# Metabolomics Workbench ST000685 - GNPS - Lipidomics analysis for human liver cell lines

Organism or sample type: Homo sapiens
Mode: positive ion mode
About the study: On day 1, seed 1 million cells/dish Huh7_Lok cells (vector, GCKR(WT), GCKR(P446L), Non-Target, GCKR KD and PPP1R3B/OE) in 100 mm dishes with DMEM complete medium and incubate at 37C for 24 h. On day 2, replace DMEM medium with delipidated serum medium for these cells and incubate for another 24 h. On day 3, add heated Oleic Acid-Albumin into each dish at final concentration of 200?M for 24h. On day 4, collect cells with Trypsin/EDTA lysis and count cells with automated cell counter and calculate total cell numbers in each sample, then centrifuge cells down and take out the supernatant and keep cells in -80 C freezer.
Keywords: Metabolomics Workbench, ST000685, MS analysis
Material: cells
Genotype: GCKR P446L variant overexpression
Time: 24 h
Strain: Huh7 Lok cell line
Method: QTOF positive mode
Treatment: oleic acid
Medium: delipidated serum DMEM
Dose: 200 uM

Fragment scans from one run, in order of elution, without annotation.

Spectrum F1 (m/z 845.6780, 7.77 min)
MZ:
86.097; 184.073; 198.089; 530.828; 660.592; 704.576; 758.584; 774.598; 786.550; 787.604; 787.666; 802.526; 813.675; 845.670
Height:
4; 6; 2; 1; 2; 1; 1; 6; 2; 4; 2; 1; 1; 100

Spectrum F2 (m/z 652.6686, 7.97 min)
MZ:
88.113; 121.103; 237.222; 250.258; 264.268; 265.256; 268.264; 282.278; 286.275; 313.279; 327.342; 339.283; 340.292; 341.299; 352.297; 353.268; 370.302; 381.300; 565.565; 575.502; 592.369; 616.604; 617.543; 622.609; 634.611; 635.530; 650.562; 652.672
Height:
28; 1; 1; 1; 6; 1; 1; 2; 1; 1; 1; 3; 4; 2; 2; 8; 2; 12; 9; 4; 2; 1; 7; 1; 11; 2; 2; 100

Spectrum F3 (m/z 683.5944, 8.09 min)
MZ:
119.086; 147.064; 203.179; 207.031; 221.084; 267.000; 281.050; 295.101; 324.982; 341.018; 345.178; 355.071; 359.029; 397.368; 429.087; 451.379; 665.570; 666.473; 681.356; 683.599
Height:
1; 1; 1; 1; 1; 1; 1; 1; 1; 5; 1; 3; 1; 8; 7; 1; 1; 1; 1; 100

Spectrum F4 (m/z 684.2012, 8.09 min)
MZ:
73.048; 147.065; 207.033; 221.084; 225.042; 266.999; 281.051; 295.105; 299.062; 324.990; 341.017; 355.069; 359.028; 397.370; 398.373; 400.986; 415.036; 425.327; 427.716; 429.088; 445.122; 475.006; 489.057; 563.075; 682.006; 682.417; 684.203
Height:
1; 1; 2; 5; 1; 2; 3; 2; 1; 1; 22; 15; 4; 3; 2; 2; 1; 1; 1; 32; 1; 1; 2; 1; 1; 1; 100

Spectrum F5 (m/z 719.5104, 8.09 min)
MZ:
321.210; 339.220; 347.227; 377.236; 395.248; 578.525; 599.473; 603.461; 659.492; 719.513
Height:
42; 11; 1; 5; 2; 2; 1; 1; 51; 100

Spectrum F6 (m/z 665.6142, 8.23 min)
MZ:
339.289; 340.293; 365.305; 366.309; 630.554; 648.565
Height:
20; 20; 11; 15; 100; 13

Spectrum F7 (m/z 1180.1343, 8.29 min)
MZ:
587.547; 615.578; 1180.137
Height:
62; 68; 100

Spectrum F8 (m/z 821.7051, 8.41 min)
MZ:
184.075; 264.270; 515.369; 521.383; 522.385; 523.398; 524.403; 550.413; 602.521; 625.537; 632.634; 638.587; 638.643; 641.652; 643.670; 649.523; 744.633; 761.511; 761.532; 762.573; 762.634; 772.626; 804.640; 821.708
Height:
1; 1; 1; 2; 4; 1; 5; 1; 3; 1; 2; 1; 6; 1; 1; 1; 1; 2; 1; 1; 17; 1; 1; 100

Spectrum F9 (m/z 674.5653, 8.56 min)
MZ:
262.251; 264.268; 278.284; 290.282; 308.292; 638.622; 656.589; 656.629; 674.566
Height:
4; 3; 1; 7; 2; 3; 1; 45; 100

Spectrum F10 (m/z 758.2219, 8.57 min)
MZ:
147.064; 149.044; 184.072; 207.031; 221.083; 225.041; 239.094; 267.000; 281.050; 295.103; 299.061; 326.965; 341.017; 355.070; 359.028; 400.985; 415.036; 429.089; 475.005; 503.107; 741.193; 758.221
Height:
2; 1; 4; 1; 3; 1; 1; 1; 16; 1; 4; 1; 8; 7; 2; 1; 7; 10; 1; 17; 1; 100

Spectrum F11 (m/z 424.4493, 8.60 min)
MZ:
57.070; 89.065; 133.095; 239.151; 282.313; 296.337; 323.220; 345.209; 407.259; 407.338; 424.452
Height:
1; 1; 1; 3; 6; 2; 1; 1; 5; 4; 100

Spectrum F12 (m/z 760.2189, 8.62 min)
MZ:
184.073; 281.050; 431.090; 448.352; 505.106; 758.144; 760.224
Height:
100; 3; 2; 3; 4; 3; 42

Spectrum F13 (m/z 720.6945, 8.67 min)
MZ:
59.062; 184.073; 339.282; 340.290; 341.299; 419.355; 420.352; 421.360; 423.357; 423.369; 522.603; 579.536; 605.540; 660.580; 685.603; 685.637; 702.721; 703.613; 720.699
Height:
8; 31; 5; 17; 12; 8; 17; 17; 12; 4; 2; 100; 23; 10; 33; 7; 5; 94; 42

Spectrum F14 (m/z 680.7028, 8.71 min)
MZ:
88.112; 284.296; 297.275; 309.326; 310.311; 325.274; 327.340; 339.289; 353.304; 367.319; 381.298; 381.335; 395.350; 411.345; 495.265; 551.328; 568.302; 593.596; 607.389; 645.579; 662.635; 662.683; 663.453; 663.590; 678.523; 680.701
Height:
15; 1; 1; 1; 1; 1; 1; 5; 1; 1; 1; 5; 1; 1; 2; 3; 1; 6; 4; 16; 1; 4; 14; 2; 1; 100

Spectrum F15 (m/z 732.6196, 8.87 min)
MZ:
184.072; 409.329; 433.368; 627.525; 647.556; 672.627; 672.651; 674.636; 727.602; 730.224; 732.629
Height:
100; 6; 4; 2; 4; 9; 2; 6; 3; 3; 77

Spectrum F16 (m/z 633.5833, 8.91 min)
MZ:
252.268; 253.272; 264.269; 265.272; 282.279; 283.283; 368.388; 369.392; 603.628; 615.629; 631.600
Height:
8; 7; 100; 79; 16; 13; 2; 3; 9; 34; 4

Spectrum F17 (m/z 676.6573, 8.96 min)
MZ:
264.267; 290.280; 292.297; 308.294; 310.330; 374.377; 640.635; 658.649; 676.652
Height:
19; 4; 9; 2; 3; 2; 12; 100; 56

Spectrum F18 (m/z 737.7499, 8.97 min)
MZ:
59.063; 88.112; 179.002; 179.999; 184.070; 186.077; 435.342; 579.524; 632.652; 650.641; 659.562; 702.682; 715.631; 720.530; 720.595; 737.746
Height:
2; 28; 2; 2; 7; 3; 4; 3; 8; 5; 7; 2; 7; 17; 11; 100

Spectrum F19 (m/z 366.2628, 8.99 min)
MZ:
88.112; 279.090; 366.267
Height:
100; 3; 10

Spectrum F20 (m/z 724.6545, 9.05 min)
MZ:
85.062; 122.102; 299.239; 354.409; 398.274; 399.268; 400.277; 423.347; 423.364; 424.351; 425.359; 452.385; 468.288; 552.328; 604.531; 605.543; 608.386; 626.524; 664.447; 664.474; 706.693; 706.748; 722.476; 724.644
Height:
1; 1; 2; 2; 3; 4; 4; 6; 1; 22; 12; 2; 3; 1; 5; 21; 3; 2; 5; 1; 3; 2; 2; 100

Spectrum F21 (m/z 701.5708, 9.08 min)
MZ:
125.006; 184.080; 397.335; 419.314; 430.309; 431.303; 581.534; 603.518; 683.642; 683.670; 699.400; 699.443; 701.579
Height:
1; 1; 1; 1; 1; 2; 1; 3; 1; 1; 2; 1; 100

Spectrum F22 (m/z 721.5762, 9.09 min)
MZ:
184.074; 347.290; 397.273; 423.385; 424.386; 451.218; 580.541; 686.622; 704.621; 719.240; 721.578
Height:
1; 1; 11; 1; 1; 1; 3; 5; 1; 2; 100

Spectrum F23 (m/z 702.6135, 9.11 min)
MZ:
184.074; 609.577; 644.535; 700.374; 702.614
Height:
1; 2; 2; 2; 100

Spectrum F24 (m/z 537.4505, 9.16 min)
MZ:
81.069; 123.117; 127.112; 207.174; 211.207; 217.192; 235.202; 239.235; 271.227; 281.293; 282.278; 299.305; 537.452
Height:
1; 1; 1; 1; 1; 1; 1; 1; 1; 12; 38; 14; 100

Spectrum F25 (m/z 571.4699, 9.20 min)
MZ:
79.054; 91.054; 93.078; 145.102; 191.179; 203.180; 265.258; 284.295; 289.253; 309.241; 311.258; 337.270; 339.287; 564.608; 571.473
Height:
2; 1; 1; 1; 1; 1; 2; 1; 1; 3; 3; 2; 13; 36; 100

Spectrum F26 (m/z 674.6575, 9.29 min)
MZ:
359.346; 639.623; 640.625; 664.649; 674.653
Height:
19; 100; 7; 4; 11

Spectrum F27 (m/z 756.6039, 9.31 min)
MZ:
146.980; 184.073; 236.241; 264.269; 337.241; 355.251; 373.265; 397.195; 397.291; 416.310; 457.321; 474.468; 551.500; 573.485; 603.535; 615.537; 636.536; 696.584; 697.477; 714.591; 738.704; 754.204; 756.607
Height:
1; 5; 1; 1; 16; 5; 1; 1; 1; 1; 1; 1; 2; 1; 2; 1; 1; 25; 6; 1; 1; 1; 100

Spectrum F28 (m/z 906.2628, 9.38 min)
MZ:
207.031; 221.083; 266.998; 281.051; 295.104; 299.062; 341.018; 355.069; 359.028; 369.124; 400.982; 415.036; 429.089; 489.055; 503.106; 577.127; 577.519; 589.497; 589.519; 603.535; 604.536; 605.549; 624.514; 651.147; 871.760; 888.756; 889.233; 906.261
Height:
1; 3; 1; 3; 1; 1; 4; 12; 1; 1; 1; 1; 19; 1; 2; 1; 1; 1; 1; 2; 1; 1; 1; 1; 1; 1; 1; 100

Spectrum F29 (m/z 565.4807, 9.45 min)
MZ:
57.074; 81.071; 95.087; 123.117; 127.112; 207.209; 217.194; 225.222; 235.200; 253.217; 281.249; 281.295; 282.278; 299.305; 309.325; 310.310; 327.335; 338.373; 339.293; 563.665; 565.482
Height:
1; 1; 1; 1; 1; 1; 1; 1; 1; 2; 1; 3; 9; 4; 4; 12; 4; 1; 1; 1; 100

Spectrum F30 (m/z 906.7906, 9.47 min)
MZ:
59.063; 283.263; 285.220; 286.225; 311.290; 355.073; 429.093; 430.086; 493.388; 577.511; 589.519; 603.539; 604.543; 605.544; 607.483; 615.494; 615.517; 617.540; 624.509; 625.518; 855.745; 871.775; 888.754; 889.789; 897.754; 903.894; 906.787
Height:
2; 3; 1; 1; 2; 2; 3; 3; 1; 2; 9; 8; 2; 1; 2; 2; 1; 1; 2; 1; 1; 7; 1; 1; 30; 1; 100
